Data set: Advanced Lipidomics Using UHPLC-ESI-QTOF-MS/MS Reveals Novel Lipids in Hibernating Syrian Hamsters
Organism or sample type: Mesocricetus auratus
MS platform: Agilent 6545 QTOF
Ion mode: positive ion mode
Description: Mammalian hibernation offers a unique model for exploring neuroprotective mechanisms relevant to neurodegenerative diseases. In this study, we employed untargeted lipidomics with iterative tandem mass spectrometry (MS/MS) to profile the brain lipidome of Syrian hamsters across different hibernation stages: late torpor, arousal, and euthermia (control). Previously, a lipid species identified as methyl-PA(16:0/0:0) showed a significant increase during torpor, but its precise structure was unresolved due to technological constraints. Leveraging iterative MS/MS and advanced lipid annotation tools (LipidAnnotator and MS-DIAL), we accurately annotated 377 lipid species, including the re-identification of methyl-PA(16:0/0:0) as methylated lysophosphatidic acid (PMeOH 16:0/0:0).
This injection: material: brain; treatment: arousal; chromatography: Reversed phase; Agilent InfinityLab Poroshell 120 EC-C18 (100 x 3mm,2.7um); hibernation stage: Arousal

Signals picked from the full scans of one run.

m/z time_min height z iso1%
838.542 7.13 7.8e2 1 60
129.109 7.13 7.7e2 - -
110.084 7.13 7.1e2 - -
644.493 7.14 2.1e3 1 46
510.488 7.14 1.7e3 1 42
885.546 7.14 1.4e3 1 65
492.477 7.14 1.3e3 1 47
532.469 7.14 1.1e3 1 44
806.533 7.14 1.0e3 - -
863.562 7.14 7.1e2 1 76
603.534 7.16 4.8e3 1 47
907.527 7.16 8.2e2 1 65
693.576 7.21 1.3e3 - -
445.370 7.21 1.3e3 1 41
833.556 7.21 8.2e2 - -
695.591 7.21 7.1e2 - -
457.321 7.23 6.2e3 - -
761.626 7.23 3.3e3 1 49
814.606 7.23 2.8e3 1 55
415.274 7.23 2.4e3 - -
711.587 7.23 1.4e3 1 49
852.618 7.23 1.1e3 1 38
667.529 7.23 1.1e3 1 56
741.528 7.23 9.3e2 - -
425.337 7.23 8.1e2 - -
699.550 7.23 8.0e2 - -
431.290 7.23 7.7e2 - -
904.590 7.24 6.1e3 1 56
945.617 7.24 5.4e3 1 61
744.555 7.24 2.9e3 1 42
881.606 7.24 2.9e3 - -
794.570 7.24 2.3e3 1 55
856.586 7.24 1.9e3 1 49
802.601 7.24 1.4e3 1 56
829.544 7.24 7.9e2 - -
793.496 7.26 3.6e3 1 53
1013.530 7.26 2.9e3 1 63
832.585 7.26 2.8e3 - -
776.578 7.26 2.6e3 1 50
1119.475 7.26 2.4e3 1 72
841.577 7.26 1.2e3 - -
953.509 7.26 9.9e2 1 90
238.093 7.26 9.8e2 - -
1016.503 7.26 8.5e2 1 60
617.513 7.26 7.3e2 - -
1039.522 7.26 7.1e2 - -
973.515 7.28 2.8e3 1 51
767.561 7.28 2.4e3 1 58
823.553 7.28 1.5e3 1 61
798.561 7.28 1.4e3 1 55
925.517 7.28 1.1e3 1 64
601.475 7.28 9.1e2 - -
651.534 7.29 4.5e3 1 45
620.468 7.29 4.4e3 1 41
845.530 7.29 3.3e3 1 43
749.532 7.29 2.8e3 1 61
381.316 7.29 2.1e3 1 35
742.538 7.29 2.0e3 1 45
672.538 7.29 1.9e3 - -
820.548 7.29 1.0e3 1 71
718.541 7.29 9.7e2 - -
787.488 7.29 9.6e2 - -
814.542 7.29 9.0e2 - -
437.352 7.31 3.3e3 - -
758.563 7.31 1.5e3 - -
686.556 7.31 1.3e3 - -
842.530 7.31 1.3e3 1 53
788.522 7.31 1.1e3 1 51
184.073 7.31 1.0e3 - -
740.523 7.31 8.6e2 - -
826.599 7.31 7.5e2 - -
728.520 7.33 5.7e3 1 50
383.330 7.33 4.1e3 1 35
385.346 7.33 2.2e3 1 40
430.292 7.33 2.2e3 - -
822.565 7.33 2.1e3 - -
878.601 7.33 1.6e3 1 67
590.598 7.33 8.9e2 - -
1172.437 7.33 7.4e2 - -
742.582 7.34 5.0e3 1 67
544.456 7.34 2.4e3 1 41
792.573 7.34 1.6e3 - -
874.497 7.34 1.5e3 1 89
673.540 7.34 1.1e3 - -
398.232 7.34 8.0e2 - -
1320.256 7.34 7.6e2 2 121
800.635 7.36 6.3e3 1 47
984.491 7.36 4.4e3 1 55
782.569 7.36 4.3e3 1 53
724.571 7.36 3.4e3 - -
458.324 7.36 1.6e3 - -
835.567 7.36 1.3e3 - -
716.555 7.36 1.3e3 - -
653.547 7.36 1.1e3 - -
1694.058 7.36 1.0e3 1 107
965.484 7.36 9.9e2 - -
944.480 7.36 9.8e2 - -
1066.493 7.36 9.1e2 - -
445.306 7.36 8.4e2 - -
459.325 7.36 8.1e2 - -
856.540 7.36 7.9e2 - -
946.662 7.36 7.5e2 1 74
427.388 7.36 7.4e2 - -
987.470 7.36 7.3e2 - -
1309.265 7.36 7.3e2 2 155
715.511 7.36 7.3e2 - -
785.513 7.37 5.3e3 - -
1672.077 7.37 3.2e3 1 121
902.647 7.37 2.3e3 1 60
641.514 7.37 2.0e3 1 50
717.574 7.37 1.9e3 1 66
659.525 7.37 1.5e3 1 50
1598.061 7.37 1.4e3 1 88
676.551 7.37 1.3e3 1 56
1000.472 7.37 1.1e3 1 58
770.570 7.37 9.9e2 - -
341.304 7.37 9.1e2 - -
771.570 7.37 8.8e2 - -
785.586 7.37 8.1e2 - -
666.602 7.37 8.1e2 - -
694.562 7.39 3.9e3 1 58
882.603 7.39 2.1e3 1 64
624.502 7.39 2.1e3 1 52
820.583 7.39 2.0e3 1 46
1090.437 7.39 1.9e3 1 60
713.568 7.39 1.7e3 1 57
1305.738 7.39 8.0e2 - -
896.479 7.39 8.0e2 - -
830.622 7.39 7.3e2 - -
806.494 7.41 6.3e3 1 48
940.653 7.41 8.5e2 1 63
416.277 7.41 8.1e2 - -
747.598 7.41 7.8e2 - -
665.445 7.41 7.7e2 - -
682.556 7.42 4.7e3 1 43
828.474 7.42 3.1e3 1 48
804.610 7.42 2.9e3 1 59
818.601 7.42 1.8e3 1 55
699.516 7.42 1.3e3 1 49
646.484 7.42 7.6e2 - -
988.495 7.42 7.4e2 - -
865.525 7.44 1.1e3 - -
1612.129 7.44 9.7e2 1 88
178.126 7.44 9.7e2 - -
695.591 7.44 8.9e2 1 70
559.431 7.44 8.1e2 - -
1016.494 7.44 7.2e2 - -
844.524 7.46 2.9e3 - -
936.549 7.46 1.2e3 1 53
910.477 7.46 1.2e3 1 46
896.645 7.46 1.1e3 - -
572.452 7.46 1.0e3 - -
155.154 7.46 8.8e2 - -
886.513 7.46 8.6e2 - -
797.530 7.47 1.9e3 1 56
585.482 7.47 1.7e3 - -
913.527 7.47 1.2e3 1 57
819.513 7.47 8.5e2 - -
226.135 7.47 7.3e2 - -
920.612 7.49 1.0e3 1 68
1596.894 7.49 8.2e2 1 85
1574.911 7.49 7.4e2 - -
830.603 7.51 1.8e3 1 57
202.217 7.51 7.8e2 - -
857.601 7.54 3.9e3 1 57
1235.843 7.54 3.1e3 1 82
850.605 7.54 1.6e3 1 49
787.643 7.54 1.4e3 1 63
1194.815 7.54 1.2e3 1 83
794.528 7.54 8.2e2 - -
1538.115 7.54 7.5e2 1 102
627.534 7.56 6.2e3 1 44
770.510 7.56 4.3e3 1 44
839.515 7.56 2.3e3 - -
821.529 7.56 2.1e3 1 52
816.574 7.56 1.9e3 1 47
799.547 7.56 1.8e3 1 52
942.482 7.56 1.5e3 1 62
843.513 7.56 9.1e2 - -
309.227 7.56 8.7e2 - -
719.593 7.57 3.5e3 1 43
1464.098 7.57 2.1e3 1 77
542.514 7.57 2.1e3 1 31
755.038 7.57 1.1e3 - -
683.522 7.59 9.7e2 - -
900.494 7.59 9.2e2 - -
862.537 7.61 2.9e3 - -
812.496 7.61 1.0e3 - -
250.144 7.61 8.0e2 - -
389.259 7.61 7.7e2 - -
832.507 7.62 5.0e3 1 45
854.489 7.62 2.9e3 1 51
936.492 7.62 1.2e3 1 54
515.347 7.62 8.1e2 - -
840.553 7.64 6.5e3 1 48
844.618 7.64 5.7e3 1 54
898.608 7.64 1.0e3 1 65
116.144 7.64 9.5e2 - -
399.356 7.64 9.4e2 - -
1600.057 7.64 8.0e2 1 106
779.570 7.64 7.9e2 - -
171.156 7.64 7.9e2 - -
242.284 7.64 7.2e2 - -
876.623 7.64 7.2e2 - -
736.581 7.66 2.7e3 1 37
846.602 7.66 1.7e3 1 54
848.480 7.66 1.6e3 - -
1496.066 7.66 1.5e3 1 87
863.540 7.66 1.4e3 - -
1552.048 7.66 8.9e2 1 87
884.518 7.66 7.5e2 - -
1528.036 7.67 2.5e3 1 103
802.477 7.67 2.2e3 1 40
850.475 7.67 1.9e3 1 43
996.434 7.67 1.9e3 1 62
922.663 7.67 1.2e3 1 59
916.483 7.67 1.1e3 1 65
1550.019 7.67 9.9e2 1 93
175.119 7.67 9.0e2 - -
893.465 7.67 8.6e2 - -
906.477 7.67 8.6e2 1 67
741.594 7.67 7.9e2 - -
1593.984 7.67 7.2e2 1 87
868.617 7.69 6.4e3 1 47
777.585 7.69 7.6e2 - -
254.138 7.71 1.0e3 - -
872.612 7.71 9.1e2 1 52
715.562 7.72 1.1e3 - -
794.613 7.74 3.0e3 1 50
896.550 7.74 1.7e3 1 61
772.629 7.76 4.8e3 1 47
726.587 7.76 4.7e3 1 60
754.619 7.76 4.3e3 1 46
708.576 7.76 9.0e2 - -
131.163 7.76 7.7e2 - -
367.270 7.76 7.5e2 - -
916.654 7.76 7.2e2 - -
1546.082 7.76 7.1e2 1 117
820.524 7.77 4.2e3 1 62
889.529 7.77 2.3e3 1 52
912.548 7.77 2.2e3 1 43
1564.130 7.77 1.5e3 1 84
1514.113 7.77 1.4e3 1 89
699.517 7.77 1.0e3 - -
779.546 7.77 9.9e2 2 97
846.540 7.77 9.9e2 1 57
859.606 7.77 8.7e2 1 54
721.549 7.79 3.9e3 1 48
886.554 7.79 3.3e3 1 63
856.506 7.79 2.1e3 - -
712.488 7.79 2.0e3 1 44
540.303 7.79 1.7e3 1 29
600.324 7.79 9.6e2 - -
734.471 7.79 9.5e2 - -
950.509 7.79 9.3e2 1 67
992.496 7.79 9.0e2 1 69
844.542 7.79 7.8e2 - -
584.498 7.79 7.4e2 - -
636.578 7.79 7.2e2 - -
728.587 7.81 1.2e3 - -
780.634 7.82 4.3e3 1 53
820.627 7.82 3.2e3 1 44
620.572 7.82 2.5e3 1 43
922.564 7.82 1.8e3 1 54
236.128 7.82 1.1e3 - -
834.519 7.84 5.2e3 1 49
798.645 7.84 5.0e3 1 48
857.510 7.84 1.2e3 - -
878.491 7.84 1.2e3 1 62
749.531 7.84 1.1e3 - -
606.457 7.84 8.7e2 - -
848.591 7.86 5.7e3 1 48
826.606 7.86 1.3e3 1 56
916.503 7.86 1.0e3 1 58
1022.450 7.86 8.0e2 - -
130.159 7.87 5.1e3 - -
523.600 7.87 2.7e3 - -
717.577 7.87 2.4e3 - -
858.630 7.87 1.0e3 1 59
571.429 7.87 7.5e2 - -
629.549 7.89 1.0e3 - -
614.582 7.89 8.0e2 - -
654.602 7.91 1.0e3 1 61
960.490 7.91 7.9e2 - -
522.597 7.92 6.1e3 - -
445.368 7.94 6.4e3 1 34
762.592 7.96 2.4e3 1 49
547.400 7.96 1.3e3 - -
882.632 7.96 8.7e2 1 59
816.554 7.97 1.7e3 1 55
582.556 7.97 1.4e3 1 43
178.125 7.97 9.7e2 - -
822.539 7.97 8.2e2 - -
912.575 7.97 7.4e2 1 73
738.504 7.99 3.5e3 1 49
605.453 7.99 1.8e3 - -
858.603 7.99 1.4e3 1 52
749.614 7.99 1.0e3 - -
882.481 7.99 1.0e3 1 49
711.494 7.99 1.0e3 - -
558.423 7.99 9.3e2 - -
869.465 7.99 7.7e2 1 58
706.538 8.01 3.6e3 1 45
862.554 8.01 2.6e3 1 61
796.525 8.01 2.0e3 - -
577.519 8.01 1.9e3 1 46
805.617 8.01 1.5e3 1 48
865.529 8.01 1.4e3 - -
1480.036 8.01 1.4e3 1 83
852.621 8.01 1.3e3 1 49
888.549 8.01 1.2e3 - -
424.339 8.01 1.1e3 - -
1498.082 8.01 1.0e3 1 79
778.477 8.01 9.4e2 - -
689.516 8.01 7.4e2 - -
842.443 8.01 7.4e2 - -
697.608 8.01 7.2e2 - -
774.574 8.02 2.1e3 1 53
760.487 8.02 2.1e3 1 41
826.476 8.02 1.8e3 1 51
972.434 8.02 1.7e3 1 52
824.479 8.02 1.1e3 - -
892.483 8.02 9.1e2 - -
599.501 8.02 7.9e2 - -
821.584 8.04 2.2e3 - -
724.569 8.04 1.9e3 1 60
734.613 8.04 1.8e3 - -
702.586 8.06 1.4e3 1 54
739.571 8.07 1.9e3 - -
876.620 8.07 1.0e3 1 50
756.634 8.11 6.0e3 1 44
798.644 8.11 1.8e3 - -
780.630 8.11 1.8e3 1 47
735.585 8.11 1.5e3 1 76
880.554 8.11 1.5e3 - -
738.624 8.11 1.4e3 1 54
443.344 8.11 1.0e3 - -
699.518 8.11 8.4e2 - -
198.993 8.12 9.1e2 - -
700.524 8.12 7.1e2 - -
461.286 8.14 1.4e3 - -
388.317 8.14 1.1e3 - -
845.493 8.14 9.0e2 1 65
778.609 8.16 5.8e3 1 49
823.512 8.16 2.5e3 1 64
764.639 8.16 8.8e2 1 72
782.650 8.17 4.2e3 1 47
824.661 8.17 2.2e3 1 67
804.630 8.17 2.2e3 - -
806.649 8.17 1.8e3 1 58
846.641 8.17 1.6e3 1 62
784.506 8.17 1.5e3 - -
862.606 8.17 1.1e3 1 68
906.570 8.17 1.0e3 - -
948.581 8.17 9.9e2 - -
102.092 8.17 8.9e2 - -
287.208 8.17 8.6e2 - -
363.310 8.17 8.4e2 - -
163.968 8.17 7.7e2 - -
893.508 8.19 9.2e2 - -
450.341 8.19 8.4e2 - -
419.275 8.19 8.4e2 - -
824.590 8.21 5.1e3 1 51
112.095 8.21 1.3e3 - -
228.178 8.21 8.3e2 - -
842.638 8.22 5.1e3 1 47
285.229 8.22 3.5e3 - -
773.581 8.22 1.7e3 - -
878.637 8.22 1.5e3 1 61
998.448 8.22 1.3e3 1 73
790.573 8.24 2.8e3 1 48
892.504 8.24 1.8e3 - -
105.029 8.24 1.4e3 - -
761.636 8.24 1.3e3 1 41
852.491 8.24 1.2e3 1 45
765.584 8.24 1.1e3 - -
816.556 8.24 7.4e2 1 60
445.379 8.26 9.6e2 - -
762.589 8.26 7.9e2 - -
814.605 8.26 7.2e2 - -
725.517 8.27 2.7e3 1 50
339.289 8.27 1.2e3 - -
731.605 8.29 2.0e3 1 44
214.253 8.29 1.0e3 - -
756.553 8.29 9.1e2 1 60
286.232 8.29 8.3e2 - -
490.292 8.29 8.1e2 - -
778.538 8.31 2.0e3 1 49
126.111 8.31 1.8e3 - -
954.605 8.31 9.5e2 1 59
820.585 8.32 4.5e3 1 49
103.131 8.34 2.3e3 - -
608.572 8.34 1.9e3 1 39
598.629 8.34 7.7e2 - -
190.942 8.36 1.9e3 - -
579.534 8.37 2.7e3 1 38
774.645 8.37 2.3e3 1 46
861.544 8.37 7.9e2 - -
268.998 8.37 7.7e2 - -
796.625 8.39 1.2e3 - -
